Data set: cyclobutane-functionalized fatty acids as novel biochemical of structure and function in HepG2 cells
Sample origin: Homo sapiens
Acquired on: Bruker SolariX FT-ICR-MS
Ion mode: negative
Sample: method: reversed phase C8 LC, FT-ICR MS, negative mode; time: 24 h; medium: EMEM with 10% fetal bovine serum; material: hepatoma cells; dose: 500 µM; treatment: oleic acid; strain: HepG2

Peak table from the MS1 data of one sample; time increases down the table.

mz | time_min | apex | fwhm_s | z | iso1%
649.299 | 1.79 | 6.1e4 | 9 | - | -
671.069 | 1.96 | 9.4e4 | 17 | - | -
649.290 | 2.31 | 7.4e4 | 8 | - | -
827.085 | 2.84 | 1.0e5 | 16 | - | -
671.069 | 3.18 | 9.5e4 | 13 | - | -
671.069 | 3.60 | 9.1e4 | 11 | - | -
827.082 | 4.17 | 9.9e4 | 8 | - | -
671.070 | 5.10 | 1.3e5 | 8 | - | -
827.085 | 5.21 | 9.3e4 | 13 | - | -
671.069 | 5.22 | 1.1e5 | 10 | - | -
827.085 | 5.51 | 1.1e5 | 13 | - | -
827.083 | 5.84 | 1.1e5 | 20 | - | -
671.069 | 6.04 | 9.6e4 | 18 | - | -
827.085 | 6.63 | 9.3e4 | 11 | - | -
671.069 | 6.84 | 1.1e5 | 16 | - | -
827.086 | 7.30 | 8.7e4 | 11 | - | -
827.084 | 7.72 | 1.0e5 | 4 | - | -
671.069 | 8.77 | 1.2e5 | 20 | - | -
827.084 | 8.88 | 1.1e5 | 47 | - | -
827.084 | 9.37 | 1.0e5 | 41 | - | -
981.100 | 10.09 | 9.0e4 | 7 | - | -
459.196 | 10.63 | 6.5e4 | 7 | - | -
671.069 | 10.82 | 1.2e5 | 48 | - | -
827.083 | 11.03 | 1.1e5 | 37 | - | -
671.069 | 11.19 | 1.0e5 | 10 | - | -
827.085 | 11.27 | 8.6e4 | 13 | - | -
449.145 | 11.52 | 9.8e4 | 16 | - | -
671.069 | 11.77 | 1.1e5 | 20 | - | -
830.571 | 11.94 | 9.9e4 | 15 | - | -
981.100 | 11.98 | 8.4e4 | 6 | - | -
827.085 | 12.10 | 1.2e5 | 18 | - | -
804.558 | 12.31 | 8.6e4 | 8 | - | -
827.085 | 12.43 | 8.6e4 | 13 | - | -
671.068 | 12.45 | 1.1e5 | 6 | - | -
421.150 | 12.64 | 1.0e5 | 4 | - | -
981.100 | 12.73 | 7.7e4 | 8 | - | -
671.069 | 12.75 | 9.6e4 | 17 | - | -
831.575 | 12.75 | 8.9e4 | 6 | - | -
804.557 | 12.84 | 1.1e5 | 14 | - | -
827.084 | 12.88 | 9.1e4 | 13 | - | -
831.575 | 13.06 | 7.6e4 | 16 | - | -
804.557 | 13.10 | 1.3e5 | 27 | - | -
671.069 | 13.24 | 1.2e5 | 29 | - | -
827.085 | 13.27 | 9.9e4 | 14 | - | -
831.575 | 13.42 | 1.1e5 | 13 | - | -
827.083 | 13.58 | 8.3e4 | 10 | - | -
981.099 | 13.63 | 1.0e5 | 8 | - | -
831.574 | 13.79 | 1.2e5 | 17 | - | -
388.151 | 13.85 | 1.3e5 | 8 | - | -
827.085 | 13.91 | 8.8e4 | 17 | - | -
807.576 | 14.04 | 1.0e5 | 13 | - | -
827.086 | 14.15 | 8.1e4 | 11 | - | -
981.102 | 14.22 | 9.6e4 | 9 | - | -
735.438 | 14.51 | 9.5e4 | 7 | - | -
832.587 | 14.67 | 8.8e4 | 20 | - | -
807.577 | 14.76 | 1.2e5 | 20 | - | -
671.069 | 14.76 | 9.1e4 | 19 | - | -
827.085 | 14.95 | 1.1e5 | 21 | - | -
279.162 | 14.97 | 6.8e4 | 4 | - | -
832.589 | 15.10 | 1.2e5 | 20 | - | -
827.086 | 15.19 | 9.8e4 | 4 | - | -
311.166 | 15.34 | 1.0e5 | 13 | - | -
802.541 | 15.48 | 9.5e4 | 7 | - | -
827.083 | 15.48 | 7.6e4 | 7 | - | -
832.572 | 15.58 | 7.4e4 | 7 | - | -
367.213 | 15.89 | 7.6e4 | 9 | - | -
293.177 | 15.91 | 1.3e5 | 7 | - | -
790.541 | 15.97 | 9.7e4 | 5 | - | -
671.069 | 16.01 | 9.6e4 | 7 | - | -
827.085 | 16.07 | 8.9e4 | 10 | - | -
827.084 | 16.28 | 1.2e5 | 21 | - | -
299.199 | 16.31 | 1.1e5 | 18 | - | -
859.604 | 16.34 | 1.3e5 | 11 | - | -
858.601 | 16.34 | 1.0e5 | 13 | - | -
276.876 | 16.34 | 1.0e5 | 20 | - | -
829.559 | 16.39 | 9.9e4 | 13 | - | -
744.939 | 16.51 | 7.1e4 | 5 | - | -
777.531 | 16.52 | 7.1e4 | 8 | - | -
671.069 | 16.57 | 1.2e5 | 30 | - | -
858.600 | 16.60 | 8.2e4 | 5 | - | -
790.542 | 16.63 | 1.2e5 | 15 | - | -
750.568 | 16.66 | 7.8e4 | 6 | - | -
806.555 | 16.71 | 1.1e5 | 16 | - | -
827.084 | 16.76 | 1.2e5 | 31 | - | -
802.541 | 16.88 | 1.2e5 | 30 | - | -
808.580 | 17.04 | 1.3e5 | 13 | - | -
776.527 | 17.16 | 8.2e4 | 11 | - | -
808.579 | 17.21 | 1.1e5 | 6 | - | -
858.600 | 17.22 | 1.2e5 | 14 | - | -
806.555 | 17.24 | 1.0e5 | 8 | - | -
981.100 | 17.34 | 1.2e5 | 5 | - | -
830.592 | 17.36 | 1.1e5 | 10 | - | -
857.654 | 17.46 | 1.2e5 | 26 | - | -
671.069 | 17.49 | 1.0e5 | 11 | - | -
830.592 | 17.52 | 1.2e5 | 10 | - | -
804.537 | 17.54 | 1.1e5 | 30 | - | -
830.550 | 17.55 | 1.3e5 | 69 | - | -
804.577 | 17.57 | 9.0e4 | 8 | - | -
276.876 | 17.60 | 9.0e4 | 80 | - | -
808.578 | 17.62 | 1.2e5 | 20 | - | -
776.526 | 17.64 | 1.2e5 | 7 | - | -
827.086 | 17.65 | 9.5e4 | 28 | - | -
268.203 | 17.73 | 7.4e4 | 5 | - | -
671.069 | 17.80 | 1.1e5 | 14 | - | -
827.084 | 17.83 | 9.4e4 | 10 | - | -
806.556 | 17.94 | 9.9e4 | 11 | - | -
671.069 | 17.95 | 9.2e4 | 7 | - | -
749.565 | 17.97 | 9.5e4 | 4 | - | -
830.550 | 17.98 | 7.5e4 | 8 | - | -
599.310 | 18.07 | 8.9e4 | 13 | - | -
671.069 | 18.30 | 1.0e5 | 21 | - | -
747.548 | 18.31 | 6.6e4 | 5 | - | -
827.086 | 18.34 | 9.5e4 | 21 | - | -
804.577 | 18.36 | 1.0e5 | 5 | - | -
775.579 | 18.45 | 9.5e4 | 22 | - | -
857.653 | 18.49 | 8.3e4 | 9 | - | -
804.577 | 18.57 | 1.3e5 | 14 | - | -
671.070 | 18.60 | 1.1e5 | 10 | - | -
858.601 | 18.67 | 1.3e5 | 55 | - | -
831.596 | 18.73 | 9.1e4 | 25 | - | -
540.323 | 18.74 | 7.3e4 | 13 | - | -
268.538 | 18.74 | 5.9e4 | 8 | - | -
802.541 | 18.80 | 9.3e4 | 17 | - | -
268.538 | 18.88 | 8.0e4 | 9 | - | -
401.287 | 18.91 | 1.2e5 | 7 | - | -
857.652 | 18.91 | 1.0e5 | 10 | - | -
831.554 | 18.92 | 1.0e5 | 10 | - | -
805.540 | 19.03 | 9.7e4 | 8 | - | -
268.875 | 19.10 | 5.6e4 | 21 | - | -
671.071 | 19.12 | 7.6e4 | 10 | - | -
857.654 | 19.24 | 9.1e4 | 22 | - | -
541.326 | 19.28 | 1.0e5 | 17 | - | -
481.306 | 19.30 | 1.2e5 | 11 | - | -
831.596 | 19.31 | 1.2e5 | 25 | - | -
804.526 | 19.39 | 7.9e4 | 10 | - | -
268.874 | 19.43 | 5.8e4 | 8 | - | -
827.084 | 19.45 | 9.2e4 | 22 | - | -
805.540 | 19.46 | 1.0e5 | 7 | - | -
830.538 | 19.48 | 1.0e5 | 12 | - | -
779.546 | 19.51 | 9.2e4 | 6 | - | -
671.069 | 19.55 | 8.7e4 | 19 | - | -
858.601 | 19.69 | 1.3e5 | 11 | - | -
831.596 | 19.72 | 1.1e5 | 11 | - | -
834.595 | 19.87 | 7.7e4 | 13 | - | -
858.602 | 19.88 | 1.2e5 | 5 | - | -
807.558 | 19.97 | 8.9e4 | 7 | - | -
671.069 | 19.98 | 1.0e5 | 12 | - | -
563.495 | 20.00 | 7.9e4 | 7 | - | -
830.538 | 20.03 | 1.2e5 | 9 | - | -
1040.793 | 20.04 | 1.2e5 | 10 | - | -
776.583 | 20.07 | 1.1e5 | 9 | - | -
465.298 | 20.09 | 1.1e5 | 9 | - | -
830.604 | 20.24 | 9.9e4 | 10 | - | -
402.298 | 20.24 | 7.3e4 | 9 | - | -
268.875 | 20.31 | 5.8e4 | 8 | - | -
827.086 | 20.36 | 1.1e5 | 6 | - | -
857.653 | 20.36 | 9.9e4 | 6 | - | -
403.302 | 20.37 | 1.1e5 | 10 | - | -
830.537 | 20.43 | 1.0e5 | 21 | - | -
831.554 | 20.46 | 1.3e5 | 8 | - | -
1590.090 | 20.49 | 1.3e5 | 7 | - | -
776.582 | 20.49 | 9.5e4 | 25 | - | -
857.652 | 20.51 | 1.3e5 | 13 | - | -
858.656 | 20.57 | 7.1e4 | 8 | - | -
806.543 | 20.73 | 6.3e4 | 6 | - | -
402.298 | 20.75 | 6.5e4 | 14 | - | -
830.538 | 20.82 | 1.0e5 | 31 | - | -
804.526 | 20.88 | 1.2e5 | 120 | - | -
858.602 | 20.97 | 1.1e5 | 10 | - | -
804.515 | 20.98 | 8.8e4 | 13 | - | -
808.579 | 21.00 | 1.1e5 | 20 | - | -
415.306 | 21.07 | 6.5e4 | 4 | - | -
1590.091 | 21.12 | 1.0e5 | 19 | - | -
830.604 | 21.16 | 9.3e4 | 7 | - | -
1042.810 | 21.27 | 1.2e5 | 13 | - | -
833.575 | 21.36 | 1.1e5 | 9 | - | -
807.559 | 21.37 | 1.0e5 | 22 | - | -
1591.090 | 21.40 | 1.1e5 | 13 | - | -
804.588 | 21.43 | 1.3e5 | 35 | - | -
277.210 | 21.45 | 9.8e4 | 198 | - | -
402.298 | 21.51 | 6.4e4 | 12 | - | -
1590.088 | 21.54 | 1.1e5 | 13 | - | -
808.579 | 21.55 | 1.1e5 | 22 | - | -
859.670 | 21.57 | 8.5e4 | 15 | - | -
268.538 | 21.60 | 1.1e5 | 159 | - | -
827.086 | 21.61 | 1.1e5 | 6 | - | -
402.298 | 21.66 | 5.5e4 | 5 | - | -
298.291 | 21.92 | 8.2e4 | 5 | - | -
671.069 | 21.94 | 1.2e5 | 51 | - | -
297.789 | 21.94 | 1.1e5 | 10 | - | -
148.642 | 21.94 | 1.1e5 | 9 | - | -
617.538 | 21.95 | 1.2e5 | 9 | - | -
827.085 | 22.03 | 1.2e5 | 34 | - | -
831.554 | 22.10 | 1.1e5 | 4 | - | -
649.707 | 22.10 | 7.8e4 | 9 | - | -
277.210 | 22.12 | 8.3e4 | 46 | - | -
833.577 | 22.13 | 1.3e5 | 19 | - | -
775.579 | 22.16 | 1.2e5 | 21 | - | -
807.560 | 22.16 | 9.8e4 | 4 | - | -
402.298 | 22.18 | 5.7e4 | 8 | - | -
